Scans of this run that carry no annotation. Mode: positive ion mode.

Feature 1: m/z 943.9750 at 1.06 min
114.0557 78
568.8344 47
600.2691 100
647.9478 62
662.6633 56
729.3664 79
808.2242 73
819.7381 72
834.0963 45

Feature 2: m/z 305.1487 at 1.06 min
159.0855 64
191.1134 84
192.0641 75
204.0260 70
211.0621 100
273.0438 53
279.0702 74
287.1169 47
288.1113 55
289.1049 22
303.1154 75

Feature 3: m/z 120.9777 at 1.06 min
84.9596 100
84.9823 3
88.9491 3
102.9697 51
103.0124 10
120.9765 8

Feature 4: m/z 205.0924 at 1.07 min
118.0638 2
132.0802 2
144.0769 3
146.0605 13
159.0887 5
160.0937 2
170.0570 2
188.0697 100
189.0729 12
205.0949 32

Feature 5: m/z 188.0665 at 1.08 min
84.9572 33
87.0426 26
142.0671 15
144.0800 20
145.0854 18
146.0611 100
152.9565 26
162.0049 21
170.0605 51
170.9567 12

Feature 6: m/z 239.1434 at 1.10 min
88.0411 33
89.0667 64
107.0685 31
133.0842 100
138.0456 39
151.0933 38
177.0876 26
177.1410 25
211.0465 58
223.1211 47

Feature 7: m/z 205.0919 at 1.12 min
118.0629 3
144.0754 2
146.0591 20
188.0696 100
189.0747 7
205.0946 25

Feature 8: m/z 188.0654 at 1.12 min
84.9554 8
100.9142 2
118.0653 24
144.0775 7
146.0571 29
146.9588 8
148.0631 6
148.0818 3
152.9423 7
170.9650 10
188.0689 100

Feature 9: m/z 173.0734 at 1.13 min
83.0864 100
97.9968 38
137.9812 60
144.9599 69
154.0504 66
155.9763 77

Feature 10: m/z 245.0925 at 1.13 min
118.0859 72
147.0627 51
180.9476 71
185.2130 16
192.9088 57
198.9581 68
200.9216 100
207.9864 48
210.9648 39
216.9675 42
227.0443 83
229.1205 93

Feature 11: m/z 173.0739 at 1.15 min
112.0456 38
128.0370 24
131.9731 34
151.0134 37
156.9606 100

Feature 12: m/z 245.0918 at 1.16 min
135.0349 88
183.1145 80
202.1310 76
204.1758 17
224.0124 62
226.9909 100

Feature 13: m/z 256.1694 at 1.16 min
133.0885 14
135.1221 7
154.8324 4
155.0782 2
186.1248 3
199.9201 6
200.9140 5
230.0598 7
236.9513 5
239.1465 100
241.9792 4
250.1792 4

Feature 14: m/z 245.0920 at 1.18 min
156.9816 13
183.1711 54
186.1351 57
191.0580 58
192.9836 100
216.9611 46
229.1272 26

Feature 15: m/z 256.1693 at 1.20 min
133.0884 13
157.0826 8
177.1138 11
185.0217 11
200.9318 8
205.1217 2
215.9385 17
227.0044 9
231.9206 7
236.9510 33
238.1497 7
239.1470 100
240.1647 11
241.1548 14

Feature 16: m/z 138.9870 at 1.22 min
84.9583 95
85.9624 17
102.9714 100
103.9668 5
111.0445 17
116.9647 7
120.9789 36
138.9896 90

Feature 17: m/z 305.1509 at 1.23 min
107.0652 10
143.1303 54
146.0572 64
207.0298 30
231.1543 54
247.1092 78
249.8970 100
254.8829 75
255.9096 75
277.0213 38
281.9113 52
286.0687 29
296.9929 64
303.1883 17

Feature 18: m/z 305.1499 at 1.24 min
109.0908 8
113.9816 7
154.0656 2
157.0862 8
171.0571 7
197.9058 10
203.0530 2
209.0503 7
210.0739 7
215.8821 7
262.9146 4
263.0749 6
277.0526 10
282.0754 9
285.0788 8
303.1011 5
303.1744 6
305.1544 100

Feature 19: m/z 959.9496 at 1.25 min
157.0877 78
187.9261 14
247.9312 39
249.0585 99
534.9038 65
540.9291 34
632.8154 64
742.8983 49
761.6989 45
779.0760 35
790.3267 100
794.6091 46
815.6885 41
902.6861 48
957.9738 25

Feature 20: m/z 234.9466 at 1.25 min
121.0880 37
130.9986 33
163.0359 35
183.0492 40
188.9371 32
191.0192 36
203.9335 11
205.0183 30
207.0504 12
209.0750 71
217.9385 55
219.0517 49
234.9478 100

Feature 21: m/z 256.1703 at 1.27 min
83.0484 9
89.0576 8
99.0425 5
133.0838 24
134.9386 9
149.8898 2
188.0253 9
195.1282 10
200.9253 14
218.9438 6
231.9246 16
233.1433 8
236.9452 17
239.1498 100
240.1494 11
253.0306 12

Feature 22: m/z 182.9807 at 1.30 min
88.9342 15
108.9609 17
125.9815 13
141.9553 47
143.9977 12
144.0186 12
145.9253 14
148.9716 9
154.0540 38
159.9658 100
160.9681 12
161.0633 20
162.0426 14
166.9563 18
167.0491 3
172.0198 5
177.9793 47

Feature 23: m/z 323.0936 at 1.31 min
189.0466 21
205.1074 21
207.0572 36
233.0674 44
234.0783 14
237.0501 18
251.0765 15
252.0813 17
261.0590 14
277.0941 100
278.0998 42
279.0877 12
295.0953 14
307.2355 6
321.1238 15
321.1565 99
321.2317 9

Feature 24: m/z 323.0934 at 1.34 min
145.0180 7
189.0589 11
207.0572 20
230.0738 7
233.0626 15
239.1362 8
243.1888 10
248.9336 8
251.0787 55
267.9598 14
276.8974 8
277.0964 100
278.1007 18
284.8944 9
295.1059 41
305.1665 10
319.0038 11
323.0961 56

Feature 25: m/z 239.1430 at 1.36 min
89.0601 21
117.0885 4
120.0856 5
133.0843 100
134.0910 9
151.0946 7
157.0703 4
177.0124 5
177.1104 28
178.1181 16
180.0940 3
195.1274 5
198.9545 4
221.1108 7
221.1395 4
223.0513 6
223.1131 3

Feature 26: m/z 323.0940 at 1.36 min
146.0182 6
154.0615 6
164.1331 5
177.0963 5
181.0358 5
189.0382 3
190.0454 4
207.0525 12
225.0619 4
227.1841 5
233.0706 11
239.1530 5
251.0765 24
263.0394 5
277.0954 100
278.1009 18
279.0922 6
295.1080 29

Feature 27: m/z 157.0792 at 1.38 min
95.0916 100
126.0281 78
132.0403 35
134.9737 78
154.0554 21

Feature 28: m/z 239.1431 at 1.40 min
87.0440 3
89.0590 70
89.0912 3
107.0592 3
107.0818 2
133.0849 100
134.0882 5
151.0980 11
152.1000 4
153.9548 2
177.1114 29
178.1128 3
191.9447 3
195.1208 21
210.9481 2
219.0846 2

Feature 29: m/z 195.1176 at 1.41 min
89.0573 11
133.0846 31
157.9549 11
158.9046 13
158.9690 25
174.9821 12
175.9544 13
176.0017 14
176.9346 8
176.9814 35
177.0816 10
177.9761 3
178.1010 9
179.0930 41
195.1191 100

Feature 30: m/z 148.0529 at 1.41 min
99.9452 19
100.9890 22
125.0268 20
125.1466 4
126.0437 12
130.0023 33
139.0482 100

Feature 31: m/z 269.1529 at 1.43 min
101.0598 100
133.0856 53
145.0848 39
151.0965 36
163.0966 46
181.1479 19
187.1457 25
191.1555 22
198.9309 30
207.1201 39
215.8907 21
216.8597 26
216.9378 21
227.0113 19
229.1195 40
239.1447 54
251.0968 25
252.9603 47

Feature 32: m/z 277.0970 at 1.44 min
173.1003 32
191.0837 42
199.9648 20
230.9305 20
234.9466 46
248.9350 36
251.0762 100
251.1134 34
257.0427 29

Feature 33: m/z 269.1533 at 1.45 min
89.0601 29
95.0843 31
101.0579 72
107.0662 40
110.0220 28
118.0824 28
133.0834 35
134.0870 28
145.0901 100
157.0798 32
163.0977 25
198.9315 45
207.1195 67
225.1378 65
234.9515 35
239.1546 60
252.9641 34
258.0208 45

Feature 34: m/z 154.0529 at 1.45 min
97.0055 7
101.0236 10
110.0269 5
110.1179 5
125.0016 7
132.0413 24
132.0779 2
141.0501 2
154.0557 100

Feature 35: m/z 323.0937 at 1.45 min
120.0800 4
189.0422 5
207.0514 12
225.0640 10
227.0263 4
231.0566 3
233.0679 15
251.0786 27
252.0779 8
277.0949 100
277.1666 4
278.0992 16
288.1417 4
290.9576 5
295.1033 34
321.1306 3
321.1494 3
323.0956 15

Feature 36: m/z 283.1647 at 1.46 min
133.0874 67
177.1095 47
221.1344 51
224.1318 31
236.8698 45
239.1480 100
242.0970 46
244.0855 33
247.2425 24
247.9911 20
263.0834 23
263.1081 28
263.8941 30
267.0025 38
269.1419 29
269.1724 29
281.0514 30
281.1157 24

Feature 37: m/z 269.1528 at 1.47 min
89.0590 19
101.0580 70
133.0865 33
140.0021 17
141.0441 26
145.0854 100
147.0980 24
151.0892 21
154.0550 26
163.0940 39
164.1001 16
193.1189 21
201.0571 23
207.1214 63
227.0326 19
229.1136 47
230.9340 21
239.1456 26

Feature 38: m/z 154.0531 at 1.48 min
78.9913 11
106.9947 9
110.0318 18
112.9993 6
119.0321 11
125.0004 18
131.0062 14
132.0430 18
145.0142 9
154.0545 100

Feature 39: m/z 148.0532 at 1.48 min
105.0358 16
107.0106 19
112.0044 19
112.0216 37
114.1101 8
126.0431 13
139.0514 61
148.0517 100

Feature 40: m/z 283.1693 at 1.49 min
89.0637 35
133.0898 31
134.0898 23
177.1119 32
193.9359 17
209.0701 40
239.1494 100
242.0330 11
249.1577 23
251.9140 19
263.1042 54
263.9077 11
269.1555 27
269.9215 20
281.0971 23

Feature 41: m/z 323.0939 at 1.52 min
189.0456 6
207.0598 3
233.0672 6
233.9268 3
234.0673 2
251.0765 12
277.0937 100
277.1533 3
278.0934 5
288.2876 2
295.1088 19
296.1111 5

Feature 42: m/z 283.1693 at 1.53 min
163.0764 25
165.1714 14
175.0524 21
194.9112 22
203.9468 37
217.1978 8
239.1414 100
252.0262 28
263.1043 38
263.9068 8
267.0047 17
270.9144 37
283.1690 43

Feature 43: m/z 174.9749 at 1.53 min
109.1021 15
123.0794 14
128.0224 16
138.9610 12
154.0561 51
156.9603 13
156.9778 14
165.0965 24
174.9767 100

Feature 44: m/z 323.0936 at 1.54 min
145.0150 6
189.0435 13
207.0534 21
210.8621 6
227.0131 5
233.0696 20
234.0656 6
235.8869 4
240.0934 5
251.0738 10
251.9184 5
252.0795 5
255.8818 5
277.0939 100
278.0995 16
295.0710 5
295.1056 11
295.1327 8

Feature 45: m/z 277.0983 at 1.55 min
163.0378 31
164.0337 51
167.0191 84
219.0463 61
230.9304 84
235.0136 41
250.9332 66
251.0811 80
251.1044 85
257.9667 58
258.9293 100
266.9850 60
275.1030 84

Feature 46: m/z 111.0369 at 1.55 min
79.0205 21
84.9600 22
88.0208 100
91.0240 12
96.0105 19
96.0950 4
97.0276 69
109.0304 26

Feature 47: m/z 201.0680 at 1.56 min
84.0442 11
93.0685 8
113.9586 3
155.1250 9
158.9001 1
158.9571 7
160.2047 2
178.9787 9
184.9672 11
194.9866 5
201.0720 100

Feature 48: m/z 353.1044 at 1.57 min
207.0509 4
219.0551 6
237.0645 5
263.0782 12
271.8584 2
274.9839 2
281.0874 7
307.1056 100
307.2231 2
308.1034 12
308.9101 2
316.9766 2
320.9683 2
325.0991 2
327.8814 3
353.1053 7

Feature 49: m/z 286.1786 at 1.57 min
90.0598 6
145.0909 8
163.0963 17
224.9115 7
225.1295 6
235.0788 11
251.1410 4
269.1593 100
269.2047 8
271.9015 5

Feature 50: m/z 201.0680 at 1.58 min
142.1391 87
155.1170 26
155.1445 12
159.9674 60
166.9566 75
176.9805 100
182.9788 90
183.0995 90

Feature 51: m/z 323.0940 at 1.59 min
163.0251 6
207.0566 11
225.0637 5
233.0691 7
233.0916 3
243.9314 2
251.0795 20
254.9437 3
256.0311 2
277.0946 100
278.0969 10
279.0982 7
295.1056 15
296.0974 2
300.8998 2
301.0497 2
321.1089 2

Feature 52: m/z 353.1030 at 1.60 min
161.0416 6
181.0669 6
189.0834 8
207.0523 9
219.0516 29
237.0623 17
239.1508 5
263.0761 25
272.8802 5
278.8477 4
281.0890 6
305.9728 4
307.1035 100
308.1093 10
316.8564 5
330.3964 9
335.0873 6
336.9203 4

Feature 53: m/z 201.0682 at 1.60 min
112.1134 53
114.9585 40
117.9579 24
141.9565 65
156.0766 37
174.9828 39
176.9775 52
184.9654 100
186.9356 54
193.0083 7

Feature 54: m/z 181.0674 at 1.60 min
93.0674 3
114.9952 3
124.0496 24
159.9678 15
177.9796 15
181.0690 100

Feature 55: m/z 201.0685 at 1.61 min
131.9769 92
159.9660 87
176.9811 97
184.9720 100

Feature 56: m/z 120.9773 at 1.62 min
84.9602 100
85.9580 9
102.9716 47

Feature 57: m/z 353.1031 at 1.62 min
159.0455 13
193.0446 15
205.9534 3
219.0504 31
245.0952 10
307.1066 100
307.3748 2
308.0998 8
311.1741 8
314.9385 18
326.9158 13
329.1980 9
331.2083 10
332.8816 8
351.2726 9

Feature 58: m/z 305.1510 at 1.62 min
215.1561 15
219.0145 14
240.9311 11
242.0222 24
244.0824 13
255.0182 9
255.9094 12
270.8757 12
270.9304 15
279.0890 14
303.1759 10
303.2328 11
303.2819 17
305.1555 100

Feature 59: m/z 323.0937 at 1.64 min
146.9102 2
163.0260 3
166.0868 6
189.0407 3
207.0527 11
226.0686 2
233.0679 9
234.0797 3
240.8958 2
251.0811 15
252.0793 3
277.0953 100
278.0982 12
295.1051 28
296.1599 2
296.9035 2
300.9972 3
303.1491 2

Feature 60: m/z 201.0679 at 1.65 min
141.9571 62
147.0436 23
155.1247 44
159.9684 34
176.9684 69
177.9867 41
184.9737 100

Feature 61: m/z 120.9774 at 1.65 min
84.9593 100
102.9737 12
120.9798 25

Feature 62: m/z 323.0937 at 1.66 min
145.0202 6
189.0425 4
207.0540 11
215.8904 3
225.0598 2
233.0674 11
251.0785 26
253.0860 2
265.0935 3
277.0952 100
278.0954 7
279.0991 3
295.1057 18
306.8924 2
321.1404 3
323.0976 33

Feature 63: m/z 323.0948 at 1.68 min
85.0867 2
145.0157 5
181.0381 4
189.0424 14
207.0514 8
233.0683 14
233.1964 2
234.0718 2
242.9231 2
251.0807 11
252.0861 2
263.0743 3
269.8642 2
277.0942 100
278.0955 6
295.1046 26
296.1096 5

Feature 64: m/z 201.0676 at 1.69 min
119.0853 7
159.9689 8
176.9767 16
178.9803 7
182.0379 12
184.9689 13
199.0681 7
201.0713 100

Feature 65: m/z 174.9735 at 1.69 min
103.0767 48
138.9915 39
156.9722 100
157.0061 57
157.9839 48

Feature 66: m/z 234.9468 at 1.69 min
87.0461 34
111.1177 25
177.1157 38
193.9414 30
198.7734 6
212.9167 6
217.0745 30
219.0088 8
234.9498 100

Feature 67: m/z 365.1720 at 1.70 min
148.0527 3
251.0113 6
251.0778 4
311.9130 3
318.1743 7
321.0119 8
338.8831 8
344.0588 6
363.2460 4
365.1737 100

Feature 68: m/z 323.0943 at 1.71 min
189.0642 2
207.0531 8
233.0673 14
251.0787 12
275.0749 3
277.0956 100
278.1011 8
279.0934 6
295.1044 13
295.1656 3
296.1096 2
297.2656 2
323.0977 31

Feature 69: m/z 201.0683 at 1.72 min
131.0477 15
158.9655 18
177.0029 9
184.9689 11
201.0705 100

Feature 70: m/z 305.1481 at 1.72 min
113.0969 5
136.0770 30
193.0541 26
198.9169 33
245.8959 26
254.8523 15
261.1194 31
263.9073 25
270.9123 28
303.1371 100
303.1803 27

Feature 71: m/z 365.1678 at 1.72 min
233.0764 65
251.1503 94
283.3540 100
295.0696 45
305.1317 67
319.1937 51
324.8958 17
337.2065 34
341.1153 67
344.3757 62
349.3687 28
363.1925 51

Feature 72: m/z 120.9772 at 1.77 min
84.9600 100
97.0282 24
102.9744 21
120.9799 54

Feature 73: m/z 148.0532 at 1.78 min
119.0005 7
121.0199 9
126.0424 32
130.9618 4
134.9688 9
135.0438 10
139.0517 89
145.0183 6
148.0553 100

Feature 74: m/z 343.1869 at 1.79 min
102.0584 27
110.0721 18
201.0380 25
222.0570 21
257.0376 32
257.0581 21
263.0781 25
275.1526 20
280.1303 24
285.9610 23
297.1654 19
307.1035 100
308.0999 17
308.1394 23
311.1500 35
327.0349 30
327.2003 39
341.2682 23

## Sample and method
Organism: Homo sapiens
Instrument: maXis
Run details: material: facial skin swab; extract: ethanol-water 1:1; method: C18 reverse phase, ESI positive, maXis; clinical group: healthy
Project: Shiseido skin samples
